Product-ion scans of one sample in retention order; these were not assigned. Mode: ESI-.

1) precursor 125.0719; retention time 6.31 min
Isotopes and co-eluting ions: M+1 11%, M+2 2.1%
1) (42.003 100)

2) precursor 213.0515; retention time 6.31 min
1) (78.959 100)
2) (68.049 67)
3) (111.058 67)
4) (139.047 67)
5) (42.000 33)
6) (109.057 33)

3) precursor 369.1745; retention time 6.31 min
1) (367.106 100)
2) (187.044 13)
3) (114.057 9)
4) (205.053 9)
5) (113.072 5)
6) (134.045 4)
7) (281.165 4)
8) (325.144 4)
9) (161.045 2)
10) (179.045 2)
11) (189.050 2)
12) (325.164 2)
13) (112.037 1)
14) (125.020 1)
15) (127.085 1)
16) (145.093 1)
17) (151.050 1)
18) (153.065 1)

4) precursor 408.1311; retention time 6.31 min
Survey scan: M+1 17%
1) (307.081 100)
2) (247.062 21)
3) (277.076 20)
4) (367.122 19)
5) (408.134 17)
6) (205.047 13)
7) (369.101 13)
8) (134.045 10)
9) (179.058 10)
10) (187.036 10)
11) (281.165 10)
12) (83.021 7)
13) (114.057 7)
14) (142.059 7)
15) (184.060 7)
16) (325.146 7)
17) (61.991 3)
18) (85.006 3)

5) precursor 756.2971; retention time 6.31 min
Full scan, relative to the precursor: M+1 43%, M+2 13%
1) (756.286 100)
2) (535.208 33)
3) (174.025 7)
4) (205.051 5)
5) (307.078 5)
6) (205.057 3)
7) (247.062 3)
8) (314.109 3)
9) (314.124 3)
10) (536.200 3)
11) (139.042 2)
12) (154.050 2)
13) (187.048 2)
14) (220.077 2)
15) (270.133 2)
16) (277.076 2)
17) (367.089 2)
18) (369.095 2)

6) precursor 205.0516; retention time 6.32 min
1) (43.002 100)
2) (59.019 67)
3) (125.026 67)
4) (45.001 33)
5) (68.051 33)
6) (82.972 33)
7) (97.024 33)
8) (103.021 33)
9) (125.011 33)
10) (187.034 33)

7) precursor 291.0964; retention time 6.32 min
1) (221.014 100)
2) (74.024 50)
3) (203.006 50)
4) (283.041 50)
5) (42.005 25)
6) (72.057 25)
7) (99.008 25)
8) (109.037 25)
9) (125.020 25)
10) (127.047 25)
11) (128.039 25)
12) (129.041 25)
13) (130.042 25)
14) (151.017 25)
15) (151.091 25)
16) (167.041 25)
17) (179.030 25)
18) (184.982 25)

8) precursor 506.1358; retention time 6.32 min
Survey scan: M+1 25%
1) (61.989 100)
2) (164.040 10)
3) (179.064 10)
4) (113.028 8)
5) (367.100 8)
6) (89.026 5)
7) (157.063 5)
8) (161.043 5)
9) (256.128 5)
10) (45.991 3)
11) (62.991 3)
12) (119.037 3)
13) (143.037 3)
14) (170.049 3)
15) (179.052 3)
16) (256.115 3)
17) (331.085 3)
18) (358.116 3)

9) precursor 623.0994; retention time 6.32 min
1) (623.095 100)
2) (269.024 17)
3) (545.126 13)
4) (589.104 13)
5) (225.039 8)
6) (331.085 8)
7) (353.063 8)
8) (533.130 8)
9) (577.116 8)
10) (61.987 4)
11) (100.041 4)
12) (128.031 4)
13) (161.040 4)
14) (161.056 4)
15) (225.020 4)
16) (367.106 4)
17) (444.235 4)
18) (459.031 4)

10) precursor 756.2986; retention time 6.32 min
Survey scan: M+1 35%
1) (756.302 100)
2) (535.198 29)
3) (536.210 4)
4) (314.124 3)
5) (753.939 3)
6) (174.027 2)
7) (376.131 2)
8) (143.047 1)
9) (148.041 1)
10) (367.095 1)
11) (552.156 1)
12) (712.437 1)
13) (753.958 1)
14) (119.028 1)
15) (160.053 1)
16) (174.036 1)
17) (220.079 1)
18) (224.100 1)

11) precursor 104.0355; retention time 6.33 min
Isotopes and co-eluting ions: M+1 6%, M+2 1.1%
1) (74.025 100)

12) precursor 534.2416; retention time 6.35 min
1) (534.243 100)
2) (370.173 71)
3) (414.191 62)
4) (490.214 44)
5) (179.058 42)
6) (161.045 31)
7) (287.131 25)
8) (253.083 21)
9) (270.112 12)
10) (517.203 8)
11) (209.095 7)
12) (272.095 6)
13) (353.136 6)
14) (173.090 5)
15) (314.134 5)
16) (400.182 5)
17) (472.186 5)
18) (313.141 4)

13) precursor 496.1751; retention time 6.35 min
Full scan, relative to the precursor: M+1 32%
1) (154.061 100)
2) (118.053 40)
3) (74.024 13)
4) (161.045 4)
5) (89.023 3)
6) (101.029 3)
7) (155.069 3)
8) (179.054 3)
9) (242.076 3)
10) (307.086 3)
11) (59.017 2)
12) (113.027 2)
13) (179.045 2)
14) (353.073 2)
15) (354.066 2)
16) (418.084 2)

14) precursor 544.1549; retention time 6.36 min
1) (367.100 100)
2) (154.063 25)
3) (544.155 13)
4) (509.239 10)
5) (283.041 5)
6) (353.065 5)
7) (365.941 5)
8) (366.105 5)
9) (368.097 5)
10) (368.121 5)
11) (369.184 5)
12) (509.223 5)
13) (87.058 3)
14) (96.007 3)
15) (145.058 3)
16) (161.048 3)
17) (174.086 3)
18) (200.055 3)

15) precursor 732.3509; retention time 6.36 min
1) (732.343 100)
2) (688.326 23)
3) (214.043 6)
4) (367.103 6)
5) (644.296 4)
6) (689.303 4)
7) (644.264 3)
8) (692.250 3)
9) (140.013 1)
10) (179.050 1)
11) (214.051 1)
12) (267.098 1)
13) (369.184 1)
14) (509.223 1)
15) (517.216 1)
16) (544.135 1)
17) (670.304 1)
18) (672.117 1)

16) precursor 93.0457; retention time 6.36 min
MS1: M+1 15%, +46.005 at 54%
1) (66.036 100)
2) (66.025 50)

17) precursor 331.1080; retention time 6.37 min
1) (154.061 100)
2) (78.956 36)
3) (171.007 24)
4) (137.038 14)
5) (207.040 14)
6) (152.999 8)
7) (93.046 5)
8) (181.058 5)
9) (96.967 4)
10) (150.016 4)
11) (152.031 4)
12) (269.093 4)
13) (287.103 4)
14) (301.149 4)
15) (72.012 2)
16) (85.031 2)
17) (106.042 2)
18) (109.037 2)

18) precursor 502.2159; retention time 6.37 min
1) (229.090 100)
2) (342.186 60)
3) (458.192 60)
4) (183.081 45)
5) (502.218 45)
6) (187.088 30)
7) (343.164 30)
8) (61.987 15)
9) (100.038 15)
10) (113.019 15)
11) (128.023 15)
12) (131.029 15)
13) (132.032 15)
14) (154.059 15)
15) (170.055 15)
16) (199.089 15)
17) (211.083 15)
18) (229.168 15)

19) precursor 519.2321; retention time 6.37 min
1) (114.054 100)
2) (214.045 46)
3) (298.138 46)
4) (519.229 46)
5) (119.040 30)
6) (254.115 30)
7) (89.025 15)
8) (101.024 15)
9) (111.055 15)
10) (139.047 15)
11) (142.053 15)
12) (154.063 15)
13) (183.066 15)
14) (183.083 15)
15) (229.094 15)
16) (278.064 15)
17) (355.078 15)
18) (385.131 15)

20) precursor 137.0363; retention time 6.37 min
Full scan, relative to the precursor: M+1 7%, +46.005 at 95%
1) (93.045 100)

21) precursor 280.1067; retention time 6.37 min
1) (78.959 100)
2) (140.012 27)
3) (152.997 14)
4) (118.050 11)
5) (74.025 3)
6) (214.043 2)
7) (96.969 2)
8) (101.023 2)
9) (160.060 2)
10) (72.011 1)
11) (98.062 1)
12) (121.997 1)
13) (161.988 1)
14) (204.004 1)

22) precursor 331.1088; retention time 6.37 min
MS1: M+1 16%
1) (154.063 100)
2) (171.005 17)
3) (78.960 13)
4) (287.096 7)
5) (152.996 6)
6) (207.044 4)
7) (110.075 3)
8) (137.035 3)
9) (213.014 3)
10) (72.009 3)
11) (93.046 3)
12) (136.055 3)
13) (176.044 3)
14) (202.126 3)
15) (301.159 3)
16) (61.987 2)
17) (74.028 2)
18) (96.967 2)

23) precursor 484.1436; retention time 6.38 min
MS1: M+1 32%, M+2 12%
1) (214.047 100)
2) (367.106 4)
3) (153.003 4)
4) (140.015 4)
5) (78.963 3)
6) (89.025 2)
7) (215.056 2)
8) (119.041 1)
9) (179.054 1)
10) (225.037 1)
11) (247.035 1)
12) (269.021 1)
13) (303.933 1)
14) (304.933 1)

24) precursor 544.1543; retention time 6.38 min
1) (214.049 100)
2) (367.101 57)
3) (140.012 4)
4) (200.052 4)
5) (303.928 4)
6) (367.074 4)
7) (368.076 4)
8) (400.056 4)
9) (509.246 4)

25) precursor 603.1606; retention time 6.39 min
1) (367.100 100)
2) (366.102 91)
3) (214.047 22)
4) (78.959 5)
5) (140.010 5)
6) (152.997 5)
7) (559.258 5)
8) (118.051 4)
9) (179.047 2)
10) (269.024 2)
11) (365.052 2)
12) (366.038 2)
13) (379.003 2)
14) (386.149 2)
15) (388.104 2)
16) (411.126 2)
17) (411.160 2)
18) (488.213 2)

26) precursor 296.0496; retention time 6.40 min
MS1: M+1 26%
1) (214.053 100)
2) (140.013 67)
3) (153.001 53)
4) (78.963 37)
5) (71.015 5)
6) (116.037 5)
7) (134.043 5)
8) (171.005 5)
9) (249.995 5)

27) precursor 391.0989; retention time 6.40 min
1) (214.047 100)
2) (154.064 62)
3) (140.013 28)
4) (152.997 13)
5) (78.959 10)
6) (137.037 4)
7) (93.046 3)
8) (136.055 3)
9) (331.095 2)

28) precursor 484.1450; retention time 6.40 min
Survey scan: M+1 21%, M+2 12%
1) (214.047 100)
2) (269.024 5)
3) (140.010 4)
4) (78.960 3)
5) (152.997 2)
6) (215.056 2)
7) (161.990 1)
8) (183.047 1)
9) (225.026 1)
10) (236.032 1)
11) (303.937 1)

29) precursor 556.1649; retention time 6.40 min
1) (214.047 100)
2) (140.010 3)
3) (215.049 1)
4) (152.999 1)
5) (78.959 1)

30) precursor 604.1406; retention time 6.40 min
1) (214.051 100)
2) (367.106 98)
3) (604.133 8)
4) (140.013 4)
5) (215.047 4)
6) (368.113 4)
7) (152.992 3)
8) (366.089 3)
9) (542.253 3)
10) (78.956 1)
11) (154.061 1)
12) (258.052 1)
13) (341.077 1)
14) (365.944 1)
15) (366.108 1)
16) (367.025 1)
17) (370.893 1)
18) (451.073 1)

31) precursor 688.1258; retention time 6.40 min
1) (214.047 100)
2) (451.085 97)
3) (688.120 8)
4) (452.088 3)
5) (473.280 2)
6) (367.111 2)
7) (390.030 1)
8) (140.017 1)

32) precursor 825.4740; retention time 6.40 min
1) (451.073 100)
2) (825.482 80)
3) (214.045 66)
4) (781.440 37)
5) (688.120 7)
6) (782.438 5)
7) (140.013 3)
8) (152.995 3)
9) (452.079 3)
10) (704.005 3)
11) (822.885 3)
12) (215.051 2)
13) (215.064 2)
14) (367.095 2)
15) (390.030 2)
16) (391.105 2)
17) (473.048 2)
18) (473.265 2)

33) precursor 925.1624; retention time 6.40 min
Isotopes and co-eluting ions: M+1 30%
1) (925.161 100)
2) (451.076 47)
3) (214.047 11)
4) (688.116 9)
5) (452.085 4)
6) (825.482 1)
7) (781.436 1)
8) (689.123 1)
9) (449.662 1)
10) (781.455 1)
11) (781.491 1)
12) (864.074 1)
13) (864.132 1)
14) (922.223 1)
15) (922.283 1)

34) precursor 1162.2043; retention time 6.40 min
1) (1162.193 100)
2) (925.152 14)
3) (451.082 10)
4) (214.047 6)
5) (688.127 5)
6) (1158.527 1)
7) (452.100 1)
8) (926.123 1)
9) (926.148 1)

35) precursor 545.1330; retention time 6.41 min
1) (473.271 100)
2) (214.043 55)
3) (87.008 30)
4) (443.261 30)
5) (170.046 23)
6) (331.090 23)
7) (201.134 15)
8) (231.148 15)
9) (399.280 15)
10) (455.248 15)
11) (119.034 8)
12) (145.064 8)
13) (213.137 8)
14) (215.047 8)
15) (220.083 8)
16) (231.129 8)
17) (308.074 8)
18) (324.022 8)

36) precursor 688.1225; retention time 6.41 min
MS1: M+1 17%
1) (451.085 100)
2) (214.045 95)
3) (688.112 8)
4) (452.082 7)
5) (473.265 4)
6) (140.013 2)
7) (78.959 1)
8) (215.045 1)

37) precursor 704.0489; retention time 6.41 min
1) (451.085 100)
2) (214.051 68)
3) (688.134 4)
4) (215.055 3)
5) (452.073 3)
6) (473.262 3)
7) (140.010 2)
8) (452.100 2)
9) (467.031 2)
10) (467.052 2)

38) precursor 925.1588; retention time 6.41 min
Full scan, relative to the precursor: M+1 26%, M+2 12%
1) (925.156 100)
2) (451.085 47)
3) (688.112 12)
4) (214.047 7)
5) (452.082 1)
6) (689.126 1)
7) (864.107 1)
8) (140.012 1)
9) (922.222 1)

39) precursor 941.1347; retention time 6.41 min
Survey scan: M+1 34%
1) (451.082 100)
2) (941.123 83)
3) (688.120 64)
4) (925.152 32)
5) (214.051 25)
6) (467.061 14)
7) (704.098 5)
8) (452.088 4)
9) (689.108 3)
10) (926.139 3)
11) (926.174 3)
12) (140.010 1)
13) (215.051 1)
14) (390.024 1)
15) (449.656 1)
16) (449.677 1)
17) (685.925 1)
18) (695.459 1)

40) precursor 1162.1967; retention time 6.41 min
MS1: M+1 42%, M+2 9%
1) (1162.183 100)
2) (451.085 14)
3) (925.152 13)
4) (688.120 8)
5) (941.102 3)
6) (214.043 2)
7) (941.154 2)
8) (926.148 1)
9) (1158.526 1)
10) (467.071 1)
11) (704.090 1)
12) (926.178 1)
13) (1158.497 1)
14) (1158.550 1)

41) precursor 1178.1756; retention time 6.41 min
1) (1178.170 100)
2) (925.156 31)
3) (688.112 11)
4) (1162.188 10)
5) (451.088 8)
6) (941.111 7)
7) (214.053 4)
8) (688.079 2)
9) (704.083 2)
10) (689.123 1)
11) (704.105 1)
12) (926.122 1)
13) (926.144 1)
14) (926.195 1)
15) (1163.218 1)
16) (1174.469 1)
17) (1174.493 1)
18) (449.671 1)

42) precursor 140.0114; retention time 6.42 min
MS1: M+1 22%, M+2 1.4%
1) (78.960 100)

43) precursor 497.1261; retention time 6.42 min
1) (214.051 100)
2) (140.012 9)
3) (154.059 6)
4) (78.959 4)
5) (152.994 4)
6) (155.058 4)
7) (155.071 4)
8) (215.055 4)
9) (59.014 2)
10) (78.964 2)
11) (119.032 2)
12) (162.020 2)
13) (171.007 2)
14) (281.125 2)
15) (282.068 2)
16) (282.110 2)
17) (453.212 2)
18) (497.123 2)

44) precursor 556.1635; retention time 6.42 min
1) (214.045 100)
2) (140.012 2)
3) (152.999 1)
4) (78.959 1)
5) (215.055 1)

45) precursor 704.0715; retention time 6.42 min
1) (451.079 100)
2) (214.047 74)
3) (588.094 22)
4) (140.010 5)
5) (344.044 5)
6) (452.097 5)
7) (467.071 5)
8) (150.045 4)
9) (437.079 4)
10) (588.074 4)
11) (215.045 2)
12) (390.019 2)
13) (452.130 2)
14) (452.461 2)
15) (489.026 2)
16) (581.973 2)
17) (589.086 2)
18) (686.285 2)

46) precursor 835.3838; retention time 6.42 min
1) (835.378 100)
2) (451.082 80)
3) (214.043 32)
4) (588.101 13)
5) (467.022 6)

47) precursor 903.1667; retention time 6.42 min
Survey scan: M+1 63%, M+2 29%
1) (903.171 100)
2) (688.109 45)
3) (689.130 6)
4) (666.138 5)
5) (451.094 4)
6) (835.370 4)
7) (451.061 3)
8) (214.049 2)
9) (627.047 2)
10) (628.057 2)
11) (666.084 2)
12) (835.382 2)
13) (507.664 1)
14) (650.108 1)
15) (665.504 1)
16) (666.167 1)
17) (667.125 1)
18) (685.943 1)

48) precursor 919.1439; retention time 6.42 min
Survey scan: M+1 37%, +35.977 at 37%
1) (919.136 100)
2) (704.083 25)
3) (682.106 10)
4) (704.113 10)
5) (903.146 10)
6) (688.116 8)
7) (704.057 8)
8) (451.067 4)
9) (627.047 4)
10) (643.034 4)
11) (666.102 4)
12) (666.127 4)
13) (688.061 4)
14) (705.094 4)
15) (858.087 4)
16) (904.168 4)
17) (214.039 2)
18) (467.046 2)

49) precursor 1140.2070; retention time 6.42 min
1) (1140.200 100)
2) (925.152 23)
3) (919.131 23)
4) (903.162 19)
5) (925.135 19)
6) (919.178 14)
7) (688.098 9)
8) (903.116 9)
9) (904.193 9)
10) (919.097 9)
11) (642.998 5)
12) (666.116 5)
13) (666.138 5)
14) (682.081 5)
15) (704.049 5)
16) (704.087 5)
17) (903.196 5)
18) (904.151 5)

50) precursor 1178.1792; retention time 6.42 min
1) (925.148 100)
2) (1140.186 28)
3) (688.098 17)
4) (941.141 17)
5) (214.045 11)
6) (451.070 11)
7) (688.145 11)
8) (919.157 11)
9) (941.085 11)
10) (467.049 6)
11) (704.072 6)
12) (704.102 6)
13) (926.152 6)
14) (1057.034 6)
15) (1117.051 6)
16) (1118.005 6)
17) (1118.169 6)
18) (1140.115 6)

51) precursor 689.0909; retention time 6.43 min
1) (452.091 100)
2) (214.053 52)
3) (451.088 44)
4) (215.060 27)
5) (453.087 9)
6) (474.274 7)
7) (216.058 4)
8) (451.130 4)
9) (140.012 2)
10) (449.689 2)
11) (474.299 2)
12) (689.082 2)

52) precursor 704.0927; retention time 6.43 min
1) (451.088 100)
2) (214.049 95)
3) (452.091 20)
4) (215.053 8)
5) (467.059 6)
6) (689.123 6)
7) (704.087 6)
8) (467.031 4)
9) (140.018 2)
10) (390.022 2)
11) (449.671 2)
12) (453.078 2)
13) (474.268 2)
14) (489.008 2)
15) (489.083 2)
16) (520.927 2)
17) (583.035 2)
18) (643.041 2)

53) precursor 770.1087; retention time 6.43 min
1) (451.088 100)
2) (214.051 42)
3) (587.989 26)
4) (296.047 10)
5) (452.085 10)
6) (526.948 10)
7) (588.009 10)
8) (649.045 10)
9) (688.090 10)
10) (688.138 10)
11) (710.076 10)
12) (467.040 5)
13) (495.933 5)
14) (710.117 5)
15) (725.927 5)
16) (770.110 5)

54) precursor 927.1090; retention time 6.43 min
1) (451.088 100)
2) (453.081 38)
3) (214.049 23)
4) (452.082 23)
5) (452.100 23)
6) (649.063 15)
7) (689.134 15)
8) (690.101 15)
9) (214.059 8)
10) (451.676 8)
11) (452.055 8)
12) (497.446 8)
13) (526.944 8)
14) (535.504 8)
15) (588.016 8)
16) (688.083 8)
17) (688.124 8)
18) (710.106 8)

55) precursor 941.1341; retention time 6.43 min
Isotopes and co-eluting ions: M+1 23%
1) (941.141 100)
2) (451.085 80)
3) (688.116 77)
4) (214.047 27)
5) (467.062 8)
6) (704.083 6)
7) (452.097 5)
8) (689.112 5)
9) (704.120 4)
10) (927.162 4)
11) (453.078 3)
12) (453.107 3)
13) (688.061 2)
14) (215.043 1)
15) (685.929 1)
16) (689.145 1)
17) (689.791 1)
18) (696.883 1)

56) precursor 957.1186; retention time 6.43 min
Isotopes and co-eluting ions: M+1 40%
1) (451.079 100)
2) (688.113 45)
3) (467.059 42)
4) (214.051 30)
5) (704.106 30)
6) (941.120 30)
7) (704.072 18)
8) (941.154 18)
9) (452.088 12)
10) (451.055 12)
11) (214.031 6)
12) (484.037 6)
13) (721.055 6)
14) (743.064 6)
15) (896.003 6)
16) (927.154 6)
17) (941.042 6)

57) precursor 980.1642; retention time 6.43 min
1) (805.975 100)
2) (743.075 94)
3) (451.070 63)
4) (805.991 63)
5) (451.097 47)
6) (506.061 47)
7) (806.019 47)
8) (214.041 32)
9) (467.050 32)
10) (506.032 32)
11) (704.083 32)
12) (807.000 32)
13) (688.090 16)
14) (689.134 16)
15) (704.009 16)
16) (704.098 16)
17) (734.908 16)
18) (740.752 16)

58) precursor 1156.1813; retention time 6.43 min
1) (1156.170 100)
2) (919.119 10)
3) (941.141 8)
4) (919.144 6)
5) (941.111 6)
6) (682.129 4)
7) (743.094 4)
8) (903.121 4)
9) (903.142 4)
10) (903.188 4)
11) (980.108 4)
12) (506.057 2)
13) (682.085 2)
14) (880.091 2)
15) (939.986 2)
16) (942.150 2)
17) (1152.480 2)

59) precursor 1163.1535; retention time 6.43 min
1) (926.166 100)
2) (214.053 62)
3) (689.108 62)
4) (689.130 62)
5) (451.082 50)
6) (688.109 50)
7) (215.053 25)
8) (452.079 25)
9) (688.135 25)
10) (919.149 25)
11) (925.122 25)
12) (925.195 25)
13) (1102.116 25)
14) (1156.179 25)
15) (688.068 12)
16) (689.156 12)
17) (720.041 12)
18) (926.093 12)

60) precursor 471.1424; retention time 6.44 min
1) (214.045 100)
2) (441.199 18)
3) (441.222 18)
4) (140.015 11)
5) (143.039 7)
6) (162.022 7)
7) (216.052 7)
8) (218.068 7)
9) (453.203 7)
10) (128.032 4)
11) (145.064 4)
12) (152.982 4)
13) (152.997 4)
14) (154.061 4)
15) (159.073 4)
16) (161.057 4)
17) (187.042 4)
18) (194.087 4)

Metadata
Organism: Homo sapiens
MS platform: ABI Sciex 6600 TripleTOF
Preparation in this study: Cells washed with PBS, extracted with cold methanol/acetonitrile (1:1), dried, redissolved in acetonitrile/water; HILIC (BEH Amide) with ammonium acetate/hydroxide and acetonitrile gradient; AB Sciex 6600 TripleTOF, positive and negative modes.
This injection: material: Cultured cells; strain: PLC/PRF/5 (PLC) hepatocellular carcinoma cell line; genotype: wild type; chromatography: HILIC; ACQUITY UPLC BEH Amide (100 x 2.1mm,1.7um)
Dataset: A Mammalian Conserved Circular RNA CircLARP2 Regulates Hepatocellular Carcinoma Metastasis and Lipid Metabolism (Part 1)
